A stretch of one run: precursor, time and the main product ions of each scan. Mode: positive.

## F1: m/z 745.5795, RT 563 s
	[95.0881,7]
	[97.1052,4]
	[121.1047,3]
	[135.1211,6]
	[164.0159,5]
	[247.2494,5]
	[265.2630,14]
	[266.2630,4]
	[308.3038,9]
	[309.3111,4]
	[339.3006,8]
	[603.5548,100]
	[604.5563,47]
	[605.5615,15]

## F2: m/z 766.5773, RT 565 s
	[120.9731,80]
	[146.0053,19]
	[164.0180,94]
	[438.3162,20]
	[603.5687,58]
	[604.5693,32]
	[625.5532,56]
	[626.5543,25]
	[723.5314,67]
	[724.5364,31]
	[762.5385,20]
	[763.5487,53]
	[764.5493,43]
	[766.5776,100]

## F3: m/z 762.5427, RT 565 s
	[80.0585,14]
	[120.9734,14]
	[131.0945,14]
	[164.0193,23]
	[167.9872,16]
	[184.0875,12]
	[358.2437,14]
	[441.2571,11]
	[463.2354,11]
	[506.2976,11]
	[525.3776,9]
	[625.5500,12]
	[723.5304,12]
	[762.5425,100]

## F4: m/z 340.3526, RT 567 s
	[88.0707,10]
	[93.0698,13]
	[110.0570,9]
	[114.0891,9]
	[123.1133,10]
	[162.8823,9]
	[166.1690,9]
	[237.1790,9]
	[284.2926,24]
	[296.3117,10]
	[297.2921,9]
	[301.1395,9]
	[338.3440,25]
	[340.3524,100]

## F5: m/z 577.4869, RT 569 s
	[133.0788,26]
	[137.1209,26]
	[150.0570,29]
	[155.0980,31]
	[161.0612,42]
	[170.0847,32]
	[216.1674,31]
	[301.1234,27]
	[329.1524,28]
	[371.2096,27]
	[389.2209,27]
	[530.4012,29]
	[535.3041,100]
	[536.2981,29]

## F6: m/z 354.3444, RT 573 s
	[123.1094,9]
	[126.0452,11]
	[148.0724,8]
	[185.0652,9]
	[250.2451,9]
	[251.0949,8]
	[255.1049,9]
	[266.2639,9]
	[284.2751,34]
	[285.1813,8]
	[285.2741,11]
	[339.2028,13]
	[352.3342,16]
	[354.3438,100]

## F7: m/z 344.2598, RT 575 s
	[106.0755,8]
	[111.0691,11]
	[209.0620,8]
	[228.1752,10]
	[230.1327,10]
	[235.8002,8]
	[245.1306,8]
	[283.2324,9]
	[298.0768,9]
	[301.1060,10]
	[328.2379,13]
	[342.1080,8]
	[342.2452,9]
	[344.2604,100]

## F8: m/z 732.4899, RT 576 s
	[95.0743,13]
	[117.0841,12]
	[149.1224,11]
	[164.0780,13]
	[215.1262,11]
	[265.2274,13]
	[282.2547,14]
	[325.2414,11]
	[438.2540,12]
	[589.4685,85]
	[590.4720,33]
	[591.4819,100]
	[592.4899,30]
	[593.4899,12]

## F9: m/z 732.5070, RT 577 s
	[93.0641,15]
	[95.0809,23]
	[109.0931,14]
	[146.0892,18]
	[151.1420,14]
	[233.2128,15]
	[239.2220,14]
	[294.2603,17]
	[325.2545,15]
	[589.4831,76]
	[590.4817,52]
	[591.4958,100]
	[591.5781,14]
	[592.5031,47]

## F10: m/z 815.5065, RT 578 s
	[117.0825,9]
	[124.0737,20]
	[175.1140,9]
	[183.0944,12]
	[255.1478,9]
	[342.1960,10]
	[377.2227,11]
	[380.2274,11]
	[454.9335,11]
	[473.9231,9]
	[496.2973,19]
	[641.9048,10]
	[799.4355,10]
	[815.5056,100]

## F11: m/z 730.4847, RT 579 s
	[95.0773,24]
	[131.0823,12]
	[137.1241,13]
	[163.9969,22]
	[194.9912,15]
	[265.2400,19]
	[311.2436,13]
	[339.2743,13]
	[589.4785,100]
	[590.4840,45]
	[591.4942,82]
	[592.4948,20]
	[621.3775,12]
	[728.4255,16]

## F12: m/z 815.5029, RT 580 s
	[117.0829,14]
	[175.1174,26]
	[187.1123,14]
	[215.1364,16]
	[313.1823,16]
	[351.1956,21]
	[409.2504,15]
	[438.2690,15]
	[447.2570,14]
	[551.4680,13]
	[554.3187,14]
	[554.8414,13]
	[583.3496,16]
	[815.5045,100]

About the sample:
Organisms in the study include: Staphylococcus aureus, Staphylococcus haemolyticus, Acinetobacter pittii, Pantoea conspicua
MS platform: maXis
Extract: 50% methanol
Material: bacterial isolate extract
Method: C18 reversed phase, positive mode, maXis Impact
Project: Metabolome vs Metagenome Project
Tags: Bacteria, ISS
Repository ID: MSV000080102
